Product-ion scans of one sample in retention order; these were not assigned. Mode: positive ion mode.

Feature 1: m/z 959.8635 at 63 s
strong (>30%): 129.0563 135.0026 307.1713 319.2361 583.2523 654.3620 657.6605 724.7943 737.6531 761.1761 797.6111 804.5689 815.1844 865.9108 881.6903 893.6473 896.7740 915.0105 950.9167

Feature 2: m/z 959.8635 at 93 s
strong (>30%): 132.9911 279.1941 713.9781 751.6617 782.7559 786.6255 804.1514 804.4731 806.1735 810.6274 816.6914 821.6022 827.1459 828.6235 828.8184 839.4768 845.2482 858.4824 860.9921 872.0076 883.2824 931.8625

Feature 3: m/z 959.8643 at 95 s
strong (>30%): 378.8652 384.3947 586.1835 642.7535 772.8076 797.6840 818.9053 827.9757 831.8062 843.1136 850.6963 852.1251 863.6359 876.1030 887.8785 916.9139 949.2968 954.7505 957.4402 957.9932

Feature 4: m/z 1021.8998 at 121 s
strong (>30%): 943.9944
medium (5-30%): 101.0031 102.9994 413.2616 559.0099 633.7620 738.7993 769.2535 773.1616 815.8036 856.0806 870.2973 885.6556 896.6127 904.7310 931.8254 943.8339 944.2620 944.9933 945.9877 949.5173 950.6769

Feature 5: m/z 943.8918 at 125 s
strong (>30%): 107.9689 262.1668 402.9876 702.1926 724.1994 758.7164 763.2037 764.6837 769.6567 789.6706 794.5333 838.1446 838.7902 851.7299 864.6854 872.0190 933.3391

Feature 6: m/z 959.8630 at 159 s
strong (>30%): 261.1430 385.2030 447.5341 466.0949 637.7925 677.9525 705.7471 706.6887 826.2872 838.2889 842.8248 846.7010 846.9501 885.2591 886.0707 952.0649 957.9920

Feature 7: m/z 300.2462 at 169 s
strong (>30%): 137.0665 140.1461 162.9751 179.9650 180.9627 240.9870 255.0861 257.2491 257.9745 298.1551
medium (5-30%): 133.9707 162.9986 166.0598 177.0714 178.9916 255.2610 259.1620 263.1626 263.7401 264.2401 274.1812 281.9045

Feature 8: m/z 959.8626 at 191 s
strong (>30%): 163.8078 195.9977 382.8822 394.2291 395.2257 494.1544 507.3655 621.0736 746.3885 765.9838 766.9758 787.2957 792.2687 798.1456 799.9911 818.1882 825.1378 847.8202 878.7981 888.1342 891.6316 908.7236

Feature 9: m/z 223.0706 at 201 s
strong (>30%): 120.9520 138.0633 140.9588 142.9758 146.9975 154.0771 162.1129 162.9398 163.9428 167.0669 180.9508 181.9857 182.0780 183.0085 184.0267 198.9548 200.0066 207.1367 214.1097 214.9176 221.0094 221.1285

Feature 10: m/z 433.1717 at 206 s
strong (>30%): 193.1129 245.1545 276.9071 329.1717 355.1930 358.9634 399.2159 401.1936 402.2039 414.2293 415.2021 431.2052 431.2409
medium (5-30%): 229.0984 243.1329 246.2591 251.1151 299.9129 328.1025 366.0047 367.1404 431.1463

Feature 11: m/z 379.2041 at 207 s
strong (>30%): 377.2296
medium (5-30%): 110.0368 121.1010 141.0261 185.0283 199.0787 203.1115 220.9355 247.1079 251.0931 258.9411 259.1814 271.2394 284.1617 291.1567 293.1470 301.1140 316.8826 319.3927 328.1064 337.2407 356.6669

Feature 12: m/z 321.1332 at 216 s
strong (>30%): 95.0877 147.0409 151.0872 160.1143 161.0726 162.9779 197.0831 199.1548 216.8976 221.1336 240.9865 241.0787 241.9890 245.1545 247.0969 281.9068 290.0503 300.8720 303.2244 309.9106 319.1862 319.2294

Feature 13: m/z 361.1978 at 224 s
strong (>30%): 329.2094 330.2107 343.2284 359.2183
medium (5-30%): 145.1092 157.1037 164.0779 205.0851 213.8772 218.1351 234.1637 248.0962 251.0679 261.1534 270.3293 271.1661 275.0422 286.3267 289.1935 303.2054 325.2282 327.8900

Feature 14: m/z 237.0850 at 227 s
strong (>30%): 137.0571 193.1232 197.0218 235.1314
medium (5-30%): 112.0650 113.9653 121.0637 159.1159 162.0849 162.9817 179.1514 179.9702 180.0583 184.1141 193.9713 197.1041 202.0828 216.0336 219.1371 226.1044 228.9477 233.0531

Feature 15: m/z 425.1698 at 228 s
strong (>30%): 220.1365 221.1158 223.1330 235.1311 262.1665 308.1592 391.2064 423.2344
medium (5-30%): 105.0436 153.0532 154.9850 167.0435 174.0618 203.1082 215.0749 252.1220 288.9186 309.1696 346.9125 370.9293 373.1869 379.2038

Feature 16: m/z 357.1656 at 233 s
strong (>30%): 110.9700 142.0847 218.1689 219.1402 220.9346 260.1821 269.9492 277.1490 277.1855 279.1927 288.9294 292.1969 303.3666 313.0179 317.2227 319.1436 324.9052 335.1529 336.2361 354.3286 355.2173 355.2787

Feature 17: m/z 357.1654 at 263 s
strong (>30%): 325.1778 326.1807
medium (5-30%): 124.8401 169.8673 169.8880 186.0692 230.9269 249.8673 261.8605 279.1260 279.1399 279.8660 281.9344 299.1610 300.9995 318.9370 332.2218 339.1908 340.3617 343.0772 355.1913 355.2719

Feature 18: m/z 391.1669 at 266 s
strong (>30%): 313.0549
medium (5-30%): 136.0500 167.0327 193.0832 194.0911 223.1290 245.1156 251.1262 314.0560 315.0524 317.1729 345.1679 347.1808 375.2135
weak (<5%): 115.0985 125.0847 181.0800 244.9673 305.1508 311.9338 328.9248 388.2401

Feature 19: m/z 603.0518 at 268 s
strong (>30%): 313.0552
medium (5-30%): 136.0514 199.9957 314.0568 315.0536
weak (<5%): 117.9044 201.9865 256.0119 316.0561 350.8858 373.1967 379.2758 447.8159 495.7833 538.9902 547.0797 601.3204

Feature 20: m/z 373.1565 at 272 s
strong (>30%): 148.0854 193.0856 203.0459 211.0741 227.1027 228.1051 231.9481 233.1105 288.1739 289.1795 292.9319 295.1666 304.2857 311.1784 325.9174 329.1785 346.4072 352.8871 355.1880 371.1572
medium (5-30%): 93.0732 263.1279

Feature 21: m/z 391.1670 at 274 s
strong (>30%): 193.0842 205.0829 233.1139 345.1682
medium (5-30%): 192.1125 234.1198 235.1255 245.1158 287.1604 299.1605 313.0558 314.0539 316.0464 317.1675 318.1815 327.1606 346.1752 355.1767 357.2026 357.2443 358.2093 389.1988

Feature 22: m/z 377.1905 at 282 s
strong (>30%): 235.1310 290.1867 331.1876
medium (5-30%): 165.0839 189.0883 203.1379 209.1156 236.1359 237.1400 289.1390 289.1795 289.9180 291.1901 292.1887 307.1888 332.1957 359.2233 375.2123
weak (<5%): 269.1940 314.0433 314.8905 320.8918

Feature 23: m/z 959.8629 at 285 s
strong (>30%): 329.2536 331.1525 391.2071 413.2615 420.8712 459.2399 729.1786 737.2580 775.4656 800.1930 810.4000 815.3771 817.0718 833.8048 835.6509 840.8314 851.8051 866.2031 867.5511 879.6625 884.9032 900.6222

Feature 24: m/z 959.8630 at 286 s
strong (>30%): 189.0872 311.1224 371.9385 373.1949 378.2338 392.0304 401.2072 568.0463 642.0116 683.9670 734.3262 757.8458 792.6544 817.0433 824.9368 844.6513 848.7811 861.3592 872.1419 875.9493 889.1776 916.5399

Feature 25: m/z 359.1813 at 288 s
strong (>30%): 325.1721 357.2061
medium (5-30%): 147.1206 196.0979 198.0259 214.0168 217.1410 261.8864 261.9541 264.8810 265.1370 279.1641 282.9080 288.9295 290.9086 305.0851 327.1917 327.9223 330.3960 331.2215 350.9196 355.2899

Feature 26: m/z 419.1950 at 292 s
strong (>30%): 133.0645 149.0222 179.0688 214.0954 240.9219 273.9109 282.9247 284.1783 286.1985 303.2036 303.9805 304.1636 321.9053 341.2094 349.3813 360.2184 361.2108 363.0138 383.1585 393.9956 403.2081 417.2186

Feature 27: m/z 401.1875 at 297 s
strong (>30%): 343.2253 369.2018 386.2410
medium (5-30%): 217.1213 219.1028 220.1096 258.1248 289.1749 297.1783 309.1937 314.1824 325.2142 327.2271 329.1722 344.2214 355.1819 356.1828 370.2109 383.2196 384.2169 385.2375 399.3054

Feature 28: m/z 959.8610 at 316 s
strong (>30%): 100.0750 219.1016 223.1329 263.1181 289.0034 383.2204 417.2362 450.4648 530.7635 567.9367 660.7464 684.1799 767.1728 775.6923 818.5739 832.7355 852.3622 852.5831 859.3676 868.4008 876.7737 894.2352

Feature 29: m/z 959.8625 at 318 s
strong (>30%): 181.0800 269.1515 287.1656 393.2126 430.9269 446.9864 474.8242 484.6817 689.2085 753.4081 783.7297 805.3079 833.6494 839.8275 843.1534 851.8745 862.5862 877.2633 906.4196 916.3347 944.3960 944.9282

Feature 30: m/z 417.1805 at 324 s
strong (>30%): 219.1003 245.1146 259.1310 371.1855
medium (5-30%): 167.0670 177.0909 178.0942 179.0688 205.0876 215.1050 218.1310 220.1034 233.1132 234.1248 260.1352 276.1328 285.1438 313.1808 353.1707 372.1871 383.2231 415.2042

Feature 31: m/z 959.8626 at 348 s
strong (>30%): 218.0923 263.1312 300.1679 301.8982 368.1669 393.2215 455.9612 508.9398 544.8380 595.2395 675.7562 720.9725 749.1908 781.6694 808.2141 810.1052 863.6097 865.3889 866.7714 876.6328 903.0969 909.1163

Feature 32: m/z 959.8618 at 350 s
strong (>30%): 233.1106 243.1357 301.1825 347.0334 529.0177 543.7231 625.3359 693.4527 761.1696 761.7353 808.5531 813.1442 814.1265 845.6865 854.3276 883.1802 899.7794 901.8715 917.9980 919.8203 957.9792 959.8672

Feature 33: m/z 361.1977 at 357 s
strong (>30%): 47.0310 119.0831 147.1171 157.1002 159.0807 169.1118 176.1110 181.1175 183.1133 197.0159 201.0935 213.0945 213.1741 248.1648 263.1763 268.0814 287.1757 302.8984 321.3799 327.2245 343.2407 359.2233

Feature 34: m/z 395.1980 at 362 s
strong (>30%): 207.1071 235.1322 249.1475 307.1532 359.2312 361.2350 393.2224
medium (5-30%): 147.1228 218.9042 223.1297 236.1387 245.1511 251.1526 263.1577 275.1666 333.2024 346.6775 347.1797 360.2287 361.6872 362.2377 393.3080

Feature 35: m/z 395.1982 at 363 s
strong (>30%): 235.1328 361.2363
medium (5-30%): 223.1341 229.9727 233.1494 235.2397 236.1348 249.1465 261.1438 263.1672 264.1668 275.1243 275.1640 289.1438 293.1462 307.1487 324.0406 359.2195 360.2326 362.2418 377.2350 393.2054

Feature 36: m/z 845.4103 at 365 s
strong (>30%): 159.0832 177.0882 189.0866 208.1145 245.1534 284.0372 294.1357 327.1907 345.2041 393.2292 415.2708 427.2344 457.2484 507.3467 545.3026 609.3323 623.3417 628.8602 629.3845 637.3444 758.7316 772.7736

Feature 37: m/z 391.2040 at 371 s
strong (>30%): 101.0030 149.0264 179.0711 181.0852 189.0842 224.1389 233.1712 234.1540 235.1260 235.2366 249.1470 261.1424 275.1604 287.1249 296.0058 304.2577 307.1510 313.1899 314.8830 340.9897 341.8724 389.1984

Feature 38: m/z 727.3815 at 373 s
strong (>30%): 135.0763 193.1236 263.1826 275.1572 305.1959 306.1390 318.1517 345.1891 405.2357 467.2335 504.9506 574.8213 593.7537 594.3262 601.7739 610.8117 629.4539 632.1335 640.3576 643.7773 646.2443 724.5357

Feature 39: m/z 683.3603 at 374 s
strong (>30%): 145.0992 219.0572 248.2148 335.1239 375.2120 389.7866 393.2920 419.1409 448.2957 479.2320 514.7574 544.7769 548.8264 549.1015 598.3459 602.7654 642.9037 652.9713 667.4914

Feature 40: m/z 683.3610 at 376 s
strong (>30%): 165.7980 193.0821 234.0291 263.1292 269.1610 286.3125 297.1610 403.2444 412.2984 414.2650 443.2369 454.8646 491.3252 504.0294 507.8005 555.3038 599.7149 605.6521 610.8411 617.7182 630.6828 665.4359

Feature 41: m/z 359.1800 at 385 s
strong (>30%): 229.1216 257.1120 270.1588 341.2065 342.2086
medium (5-30%): 102.9891 135.0532 141.0967 205.1273 216.1118 220.9340 226.9473 230.1252 245.1105 258.1153 269.1626 271.1634 297.1783 319.7087 343.2101 357.2075 357.2453

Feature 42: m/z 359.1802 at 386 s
strong (>30%): 229.1194 257.1121 270.1624 271.1644 341.2089
medium (5-30%): 124.0781 131.0892 167.1850 177.1770 230.1282 230.8942 237.1639 245.1119 245.1541 263.1180 265.2144 288.9234 290.9254 333.8926 342.2137 357.1614 357.2046

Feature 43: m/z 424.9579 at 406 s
strong (>30%): 423.4325
medium (5-30%): 140.1445 187.1567 220.9357 232.9734 246.9892 264.9470 266.9417 288.9254 291.1967 296.1941 298.1500 313.2056 315.1515 341.1642 343.2170 356.9066 369.8372 383.8984 385.1823 392.3648 423.2123

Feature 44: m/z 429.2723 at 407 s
strong (>30%): 129.0719 226.9515 228.1140 356.1664 386.1818 409.0716 426.9974 427.2473
medium (5-30%): 204.0824 218.0951 227.9567 229.1343 239.0929 271.1339 302.8879 317.1017 344.2025 362.8389 368.7970 398.1904 416.9110 426.2661

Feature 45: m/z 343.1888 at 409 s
strong (>30%): 341.2100 341.2650 341.3795
medium (5-30%): 106.0845 131.0855 147.1131 159.1157 178.0897 202.1590 209.1178 209.1494 228.9896 235.1206 251.1367 255.2033 280.9257 285.8447 299.9228 302.1365 302.9017 320.9734 323.2741

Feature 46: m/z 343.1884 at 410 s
strong (>30%): 341.2071 341.2678
medium (5-30%): 106.0927 132.0558 140.9595 206.0090 212.8793 231.1392 240.2237 246.8868 250.2321 273.0742 283.1352 286.8887 295.1433 299.1613 300.1537 301.1452 303.1441 304.2229 323.2181 330.7826

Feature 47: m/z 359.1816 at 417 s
strong (>30%): 133.0638 232.1446 313.1787
medium (5-30%): 158.9667 191.1062 192.1136 195.0978 220.9317 231.1378 233.1124 233.1463 235.1317 249.1467 261.1443 264.1359 265.1357 272.1743 273.1442 273.1755 341.2095 342.2145 357.2401

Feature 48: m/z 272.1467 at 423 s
strong (>30%): 270.3177
medium (5-30%): 113.0808 143.0993 155.0271 157.0959 158.9594 159.0002 171.1147 171.1355 173.1098 187.1186 190.9418 211.0739 215.1828 217.1935 225.1205 229.9847 232.9191 238.2288 253.0710 255.1779
weak (<5%): 229.2216

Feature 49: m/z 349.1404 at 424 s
strong (>30%): 107.9688 110.0428 151.0919 158.8924 178.1056 191.0849 192.1264 203.1508 233.1440 235.1343 244.2419 261.9698 264.8929 273.0317 275.2134 278.9508 300.9130 306.2435 318.2156 333.2746 346.2444 347.2176

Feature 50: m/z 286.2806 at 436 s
strong (>30%): 186.9299 220.9385 284.2979 284.3344
medium (5-30%): 90.0505 127.0827 132.0627 143.0898 145.1089 161.0676 175.1059 176.1214 184.9142 207.0676 216.0597 227.1199 229.1553 251.1146 253.9964 255.1206 255.1969 275.1340

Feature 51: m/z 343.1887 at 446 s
strong (>30%): 107.0873 129.0786 133.0959 138.0701 157.0634 171.1198 173.1385 176.1134 183.0754 192.0986 193.1069 201.1300 212.1277 217.1230 236.1705 237.1638 254.1486 257.1161 263.1799 287.2057 320.1909 320.6997

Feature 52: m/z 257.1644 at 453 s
strong (>30%): 107.0544 109.1051 111.1186 112.0817 119.0873 133.1019 134.0073 143.1112 159.1153 177.0286 181.1521 189.0979 197.1327 201.0989 206.1033 207.1219 214.9296 215.0251 221.1568 227.9334 245.1291 247.0838

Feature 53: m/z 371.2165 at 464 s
strong (>30%): 179.0682 185.1304 190.0732 204.1047 215.1094 220.9344 236.1254 281.1487 300.2118 303.2129 304.8944 305.1308 309.2395 324.9326 327.2274 328.1987 329.2236 331.7204 356.1618 369.1739 369.2402 369.2997

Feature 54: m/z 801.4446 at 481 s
strong (>30%): 412.2607 413.2643
medium (5-30%): 205.0847 393.2471 411.2498 414.2653 430.2684
weak (<5%): 164.0801 177.0206 206.0889 218.9422 220.0008 246.1172 253.1630 265.3244 271.2516 285.1447 371.0400 379.8296 418.9736 431.2794

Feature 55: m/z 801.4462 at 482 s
strong (>30%): 411.2494 412.2612 413.2603
medium (5-30%): 175.0583 206.0890 221.1153 223.2783 226.9487 245.1158 253.1576 259.1389 353.2194 377.1112 386.2966 393.2421 414.2606 415.2226 441.2932 570.7667 589.8214 735.4668 799.6340

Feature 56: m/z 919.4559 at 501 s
strong (>30%): 254.9105 417.7316 535.2267 547.8235 578.3033 603.2534 604.7112 663.5109 677.9796 789.9869 803.7590 822.5580 878.7122 881.2630
medium (5-30%): 371.2239 407.4058 508.6063 565.9592 572.2748 705.9457 751.1406 824.8030

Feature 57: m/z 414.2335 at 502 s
strong (>30%): 325.1821 371.1607 380.7260 412.2618
medium (5-30%): 126.9681 164.0875 165.0527 170.0122 221.1773 223.1562 238.1638 247.8320 276.2408 287.1701 288.1574 288.9172 322.3651 334.1248 343.7920 369.2256 388.8984 392.1830

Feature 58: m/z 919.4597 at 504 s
strong (>30%): 184.0677 226.9507 250.9188 346.7882 394.8603 414.2808 535.2754 545.9617 553.2561 563.2735 563.3107 565.2493 570.6238 578.2905 607.2496 677.9949 789.9918 790.1718 834.2874 854.4600 862.3973 905.0878

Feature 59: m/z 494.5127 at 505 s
strong (>30%): 171.0129 220.9395 226.9542 269.0659 288.9199 403.3260
medium (5-30%): 233.0736 242.2886 246.8896 257.8810 290.9450 317.2570 319.1425 329.9573 356.9110 394.3047 429.2128 435.1135 449.5307 450.8357 459.2684 459.7677

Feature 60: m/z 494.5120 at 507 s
strong (>30%): 154.0840 184.0110 220.9406 242.2778 288.1575 288.9243 305.8635 410.1424 415.2780 424.9102 449.2213 451.2289 492.3223
medium (5-30%): 226.9532 414.2896

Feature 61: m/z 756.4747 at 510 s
strong (>30%): 414.2765 415.2834
medium (5-30%): 163.0769 186.9224 204.1162 273.1924 278.8872 284.1775 287.0267 299.0887 301.1440 358.3291 365.2646 411.2582 413.2701 416.2923 417.2005 428.2320 621.3442 681.8481 700.2719 743.4467

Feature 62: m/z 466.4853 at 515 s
strong (>30%): 125.0956 235.1306 247.9732 257.1082 261.1423 285.0971 291.1660 313.1263 313.2989 330.9093 331.9276 334.8933 335.8587 340.1887 347.2519 365.2677 366.2663 378.2331 385.1200 386.2458 409.2227 464.3051

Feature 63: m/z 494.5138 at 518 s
strong (>30%): 133.9818 155.0937 184.9004 220.9346 226.9527 233.0827 278.9170 283.1716 288.9243 299.2332 310.8091 372.4175 378.8600 382.8300 400.8912 413.1268 430.8463 444.5142 461.2884 467.8465 469.0286

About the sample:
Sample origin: Cyanobacteria
Instrument: maXis
Preparation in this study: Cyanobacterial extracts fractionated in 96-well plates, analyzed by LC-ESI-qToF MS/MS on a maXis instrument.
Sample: method: LC-ESI-qToF MS/MS, maXis
Study: Cyanobacteria
MassIVE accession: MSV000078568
